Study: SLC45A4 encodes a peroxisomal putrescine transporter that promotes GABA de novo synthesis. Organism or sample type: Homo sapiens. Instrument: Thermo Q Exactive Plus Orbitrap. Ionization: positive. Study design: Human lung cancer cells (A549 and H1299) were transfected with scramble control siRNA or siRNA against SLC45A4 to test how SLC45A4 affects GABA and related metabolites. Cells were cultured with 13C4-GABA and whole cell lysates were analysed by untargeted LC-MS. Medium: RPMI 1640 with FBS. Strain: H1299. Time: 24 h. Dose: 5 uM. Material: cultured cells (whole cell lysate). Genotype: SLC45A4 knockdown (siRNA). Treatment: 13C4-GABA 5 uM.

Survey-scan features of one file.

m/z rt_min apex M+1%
157.974 5.88 1.2e5 -
188.092 5.88 4.2e4 -
266.035 5.88 3.5e4 -
238.165 5.88 3.4e4 -
154.005 5.88 2.6e5 -
301.949 5.88 5.9e4 -
298.986 5.88 5.4e4 -
311.021 5.88 5.0e4 -
143.018 5.88 5.0e4 -
182.992 5.88 3.6e4 -
141.998 5.89 7.9e4 -
441.981 5.89 4.8e4 -
185.045 5.89 2.2e5 -
127.087 5.89 8.5e4 -
344.013 5.89 5.9e4 -
225.997 5.89 3.8e4 -
186.043 5.90 2.8e5 -
123.040 5.90 4.1e4 -
368.264 5.90 3.4e4 -
143.995 5.91 2.1e5 -
283.992 5.91 8.2e4 -
218.094 5.91 4.1e4 -
219.017 5.91 1.5e5 -
275.098 5.91 9.5e4 -
202.026 5.91 7.9e4 -
202.019 5.91 6.5e4 -
141.051 5.91 4.2e4 -
227.034 5.91 3.8e4 -
132.079 5.92 2.6e5 -
234.071 5.92 1.3e5 -
302.196 5.92 3.6e4 -
245.042 5.92 1.5e5 -
95.078 5.92 1.3e5 -
112.979 5.93 1.1e5 -
207.081 5.93 5.8e4 -
113.071 5.93 4.2e4 -
158.117 5.93 3.9e4 -
90.099 5.93 1.4e5 -
406.279 5.93 1.3e5 -
119.077 5.93 7.2e4 -
195.044 5.93 6.3e4 -
205.998 5.93 5.2e4 -
232.049 5.93 4.1e4 -
140.999 5.94 5.2e4 -
337.055 5.94 5.1e4 -
223.173 5.94 3.9e4 -
158.085 5.94 1.8e5 -
353.033 5.94 9.2e4 -
420.278 5.94 7.6e4 -
237.944 5.94 5.3e4 -
296.041 5.94 4.3e4 -
394.009 5.94 3.5e4 -
239.087 5.95 2.3e5 15
137.101 5.95 1.8e5 -
165.965 5.95 6.5e4 -
207.993 5.95 5.3e4 -
185.049 5.95 6.9e4 -
261.047 5.95 5.3e4 -
140.126 5.95 4.5e4 -
448.289 5.95 3.5e4 -
97.992 5.96 1.1e5 -
277.047 5.96 5.4e4 -
138.091 5.96 4.2e4 -
271.200 5.96 3.5e4 -
274.059 5.97 1.8e5 -
258.082 5.97 7.3e4 -
116.110 5.97 5.9e4 -
167.964 5.97 4.6e4 -
186.049 5.97 4.4e4 -
548.059 5.97 4.2e4 -
258.039 5.97 4.1e4 -
119.126 5.97 3.6e4 -
139.114 5.97 2.8e5 -
198.061 5.97 1.4e5 -
206.102 5.97 7.8e4 -
281.164 5.97 6.5e4 -
272.200 5.97 4.8e4 -
227.076 5.97 4.6e4 -
505.133 5.97 4.2e4 -
188.092 5.97 3.6e4 -
282.100 5.98 9.5e4 -
187.120 5.98 7.7e4 -
135.102 5.98 6.6e4 -
118.093 5.98 6.1e4 -
279.101 5.98 5.5e4 -
361.073 5.98 4.5e4 -
143.081 5.98 3.6e4 -
419.274 5.98 2.6e5 -
247.128 5.98 1.2e5 -
138.110 5.98 9.5e4 -
122.099 5.98 6.2e4 -
99.056 5.98 4.0e4 -
183.149 5.98 3.8e4 -
476.285 5.99 1.4e5 -
184.024 5.99 6.9e4 -
87.056 5.99 6.3e4 -
489.155 5.99 4.8e4 -
128.125 5.99 4.2e4 -
407.165 5.99 1.3e5 -
170.154 5.99 7.6e4 -
266.123 5.99 4.8e4 -
207.081 5.99 4.1e4 -
293.195 5.99 3.4e4 -
157.097 6.00 9.6e4 -
155.154 6.00 4.2e4 -
117.068 6.00 2.0e5 -
77.100 6.00 5.9e4 -
169.133 6.00 4.5e4 -
388.211 6.00 3.8e4 -
234.170 6.00 3.5e4 -
164.141 6.01 1.1e5 -
415.206 6.01 7.7e4 -
180.995 6.01 5.7e4 -
166.135 6.01 4.8e4 -
215.223 6.01 4.0e4 -
207.993 6.01 3.7e4 -
383.203 6.01 1.6e5 -
121.087 6.01 8.5e4 -
215.110 6.02 1.2e5 -
484.325 6.02 6.3e4 -
452.070 6.02 5.2e4 -
293.106 6.02 4.5e4 -
399.229 6.02 4.2e4 -
278.130 6.02 4.2e4 -
605.166 6.02 4.0e4 -
431.096 6.02 3.7e4 -
408.308 6.02 3.5e4 -
391.188 6.02 6.1e4 -
436.193 6.02 5.2e4 -
241.085 6.02 4.1e4 -
407.282 6.02 3.5e4 -
259.154 6.02 3.5e4 -
101.060 6.02 3.4e4 -
409.231 6.02 3.4e4 -
129.128 6.03 1.9e5 -
322.185 6.03 4.7e4 -
167.142 6.03 4.7e4 -
172.133 6.03 4.0e4 -
261.088 6.04 1.4e5 -
126.116 6.04 1.4e5 -
100.087 6.04 1.2e5 -
336.103 6.04 8.6e4 -
298.107 6.04 8.5e4 -
374.105 6.04 8.1e4 -
354.169 6.04 8.0e4 -
145.097 6.04 6.2e4 -
392.049 6.04 6.0e4 -
172.097 6.04 5.3e4 -
257.143 6.04 5.0e4 -
389.064 6.04 4.9e4 -
224.194 6.04 4.2e4 -
362.210 6.04 4.1e4 -
436.093 6.04 4.1e4 -
186.049 6.04 4.0e4 -
148.097 6.04 3.8e4 -
123.085 6.04 1.1e5 -
332.123 6.04 9.8e4 -
92.071 6.04 9.8e4 -
523.176 6.04 4.8e4 -
336.146 6.04 4.7e4 -
355.098 6.04 4.3e4 -
143.036 6.04 4.1e4 -
339.629 6.04 3.8e4 -
173.128 6.04 3.8e4 -
273.188 6.04 3.5e4 -
443.679 6.04 3.5e4 -
390.070 6.05 2.4e5 -
211.012 6.05 1.4e5 -
297.159 6.05 1.3e5 -
450.091 6.05 1.0e5 -
115.087 6.05 7.2e4 -
186.112 6.05 5.1e4 -
328.645 6.05 4.9e4 -
415.119 6.05 4.4e4 -
228.971 6.05 4.3e4 -
317.151 6.05 4.0e4 -
193.150 6.05 3.8e4 -
291.096 6.05 2.5e5 -
208.990 6.05 2.3e5 -
275.118 6.05 1.5e5 -
374.092 6.05 1.1e5 -
89.108 6.05 8.6e4 -
158.972 6.05 6.5e4 -
435.690 6.05 5.6e4 -
532.081 6.05 5.3e4 -
238.201 6.05 4.7e4 -
434.114 6.05 4.7e4 -
294.106 6.05 4.4e4 -
296.095 6.05 4.3e4 -
278.122 6.06 1.5e5 -
484.224 6.06 1.4e5 -
351.117 6.06 9.1e4 -
207.081 6.06 6.0e4 -
83.050 6.06 4.3e4 -
469.252 6.06 4.1e4 -
104.071 6.06 1.2e5 -
211.161 6.06 9.0e4 -
425.208 6.06 7.2e4 -
472.070 6.07 6.8e4 -
141.066 6.07 6.4e4 -
222.112 6.07 5.6e4 -
184.062 6.07 4.5e4 -
120.102 6.07 4.4e4 -
219.037 6.07 4.4e4 -
248.149 6.07 3.6e4 -
139.988 6.07 6.4e4 -
195.152 6.07 4.1e4 -
231.083 6.08 1.3e5 -
312.015 6.08 3.7e4 -
125.028 6.08 3.7e4 -
180.159 6.08 3.4e4 -
488.046 6.08 7.9e4 -
234.088 6.08 7.4e4 -
273.073 6.08 5.0e4 -
316.078 6.08 4.4e4 -
296.953 6.08 4.1e4 -
215.223 6.08 3.6e4 -
146.165 6.09 2.7e5 -
266.018 6.09 5.3e4 -
205.048 6.09 5.3e4 -
293.020 6.09 4.6e4 -
223.052 6.09 3.4e4 -
390.079 6.10 2.8e5 -
314.080 6.10 2.0e5 -
262.977 6.10 1.6e5 -
329.052 6.10 5.8e4 -
337.979 6.10 4.7e4 -
236.017 6.10 4.4e4 -
355.944 6.10 4.1e4 -
496.952 6.10 3.4e4 -
176.008 6.10 3.4e4 -
173.053 6.10 7.9e4 -
381.987 6.10 4.0e4 -
349.971 6.11 4.6e4 -
339.965 6.11 4.6e4 -
325.142 6.11 3.7e4 -
98.072 6.11 3.7e4 -
356.938 6.11 3.6e4 -
179.035 6.12 4.8e4 -
188.068 6.12 3.8e4 -
436.941 6.12 2.5e5 -
191.050 6.12 9.0e4 -
223.002 6.12 5.0e4 -
250.040 6.12 3.5e4 -
140.107 6.12 3.4e4 -
223.999 6.13 9.0e4 -
430.243 6.13 6.1e4 -
360.954 6.13 8.4e4 -
193.980 6.13 7.4e4 -
389.073 6.13 5.7e4 -
140.942 6.13 4.6e4 -
287.125 6.13 3.8e4 -
345.130 6.13 3.4e4 -
256.973 6.14 2.6e5 -
156.042 6.14 2.2e5 -
139.914 6.14 1.7e5 -
282.947 6.14 8.0e4 -
241.083 6.14 6.8e4 -
322.141 6.14 6.8e4 -
212.015 6.14 6.3e4 -
219.946 6.14 6.0e4 -
229.083 6.14 5.6e4 -
688.805 6.14 4.6e4 -
401.174 6.15 1.0e5 -
379.928 6.15 8.3e4 -
200.945 6.15 7.9e4 -
432.851 6.15 7.7e4 -
192.906 6.15 7.3e4 -
162.899 6.15 6.9e4 -
378.785 6.15 6.9e4 -
476.743 6.15 6.6e4 -
322.891 6.15 6.4e4 -
552.893 6.15 5.9e4 -
204.927 6.15 5.9e4 -
195.881 6.15 5.7e4 -
420.867 6.15 4.8e4 -
348.156 6.15 4.4e4 -
553.089 6.15 3.4e4 -
139.941 6.15 2.3e5 -
180.871 6.15 1.8e5 -
298.922 6.15 1.5e5 -
314.787 6.15 1.3e5 -
396.899 6.15 1.1e5 -
274.909 6.15 1.1e5 -
289.959 6.15 9.6e4 -
180.975 6.15 7.8e4 -
140.917 6.15 7.7e4 -
317.896 6.15 7.0e4 -
98.926 6.15 5.8e4 -
298.000 6.15 5.6e4 -
536.915 6.15 5.6e4 -
194.855 6.15 4.0e4 -
380.888 6.15 3.7e4 -
276.831 6.16 2.8e5 -
374.808 6.16 1.8e5 -
476.903 6.16 1.5e5 25
528.847 6.16 1.3e5 -
448.872 6.16 1.2e5 -
648.871 6.16 1.1e5 -
276.850 6.16 9.9e4 -
276.867 6.16 9.4e4 -
475.907 6.16 9.1e4 -
612.817 6.16 7.5e4 -
122.071 6.16 6.0e4 -
102.055 6.16 5.8e4 -
630.776 6.16 5.2e4 -
340.829 6.16 5.1e4 -
318.118 6.16 5.1e4 -
166.950 6.16 4.4e4 -
493.884 6.16 3.9e4 -
141.913 6.16 3.7e4 -
424.281 6.16 2.2e5 28
572.882 6.16 1.4e5 -
628.795 6.16 1.1e5 -
534.785 6.16 6.2e4 -
638.698 6.16 5.8e4 -
119.925 6.16 5.4e4 -
338.850 6.16 5.3e4 -
546.849 6.16 4.4e4 -
460.890 6.16 3.8e4 -
321.130 6.16 3.8e4 -
432.895 6.16 3.6e4 -
770.803 6.16 3.5e4 -
232.841 6.17 2.2e5 -
588.859 6.17 2.1e5 -
320.876 6.17 2.1e5 -
338.831 6.17 1.9e5 -
354.950 6.17 1.8e5 -
378.890 6.17 1.6e5 -
336.889 6.17 1.6e5 -
352.893 6.17 1.6e5 -
336.870 6.17 1.4e5 -
330.818 6.17 1.3e5 -
332.064 6.17 9.9e4 -
347.182 6.17 9.7e4 -
414.896 6.17 8.7e4 -
320.892 6.17 8.5e4 -
590.858 6.17 8.2e4 -
243.099 6.17 7.8e4 -
362.912 6.17 6.6e4 -
416.853 6.17 6.6e4 -
686.835 6.17 6.4e4 -
416.873 6.17 6.4e4 -
192.966 6.17 5.7e4 -
223.963 6.17 5.2e4 -
472.785 6.17 5.0e4 -
726.770 6.17 4.9e4 -
530.846 6.17 4.8e4 -
84.912 6.17 4.4e4 -
319.894 6.17 4.0e4 -
304.862 6.17 3.9e4 -
472.804 6.17 3.8e4 -
429.239 6.17 2.1e5 -
312.901 6.17 2.0e5 -
336.852 6.17 1.9e5 -
269.039 6.17 1.7e5 -
272.044 6.17 1.5e5 -
140.959 6.17 1.5e5 -
534.918 6.17 1.4e5 32
196.961 6.17 1.2e5 -
329.061 6.17 1.2e5 -
241.971 6.17 1.0e5 -
318.917 6.17 9.8e4 -
281.951 6.17 9.5e4 -
470.806 6.17 8.6e4 -
314.897 6.17 8.6e4 -
77.927 6.17 8.4e4 -
434.828 6.17 7.4e4 -
257.694 6.17 6.9e4 -
418.870 6.17 6.8e4 -
538.743 6.17 6.4e4 -
536.764 6.17 6.3e4 -
234.082 6.17 5.8e4 -
351.898 6.17 5.5e4 -
217.083 6.17 5.3e4 -
206.006 6.17 4.9e4 -
710.794 6.17 4.9e4 -
356.855 6.17 4.8e4 -
457.270 6.17 4.6e4 -
412.764 6.17 4.3e4 -
158.096 6.17 4.2e4 -
267.107 6.17 4.2e4 -
586.783 6.17 4.1e4 -
626.824 6.17 3.8e4 -
292.881 6.18 2.6e5 -
492.880 6.18 2.5e5 -
220.941 6.18 1.8e5 -
374.826 6.18 1.5e5 -
318.895 6.18 1.3e5 -
112.896 6.18 1.1e5 -
411.876 6.18 9.7e4 -
488.057 6.18 9.1e4 -
380.923 6.18 7.3e4 -
410.878 6.18 6.7e4 -
245.114 6.18 5.7e4 -
302.904 6.18 5.6e4 -
458.931 6.18 4.8e4 -
494.877 6.18 4.5e4 -
177.879 6.18 1.3e5 -
632.894 6.18 9.1e4 -
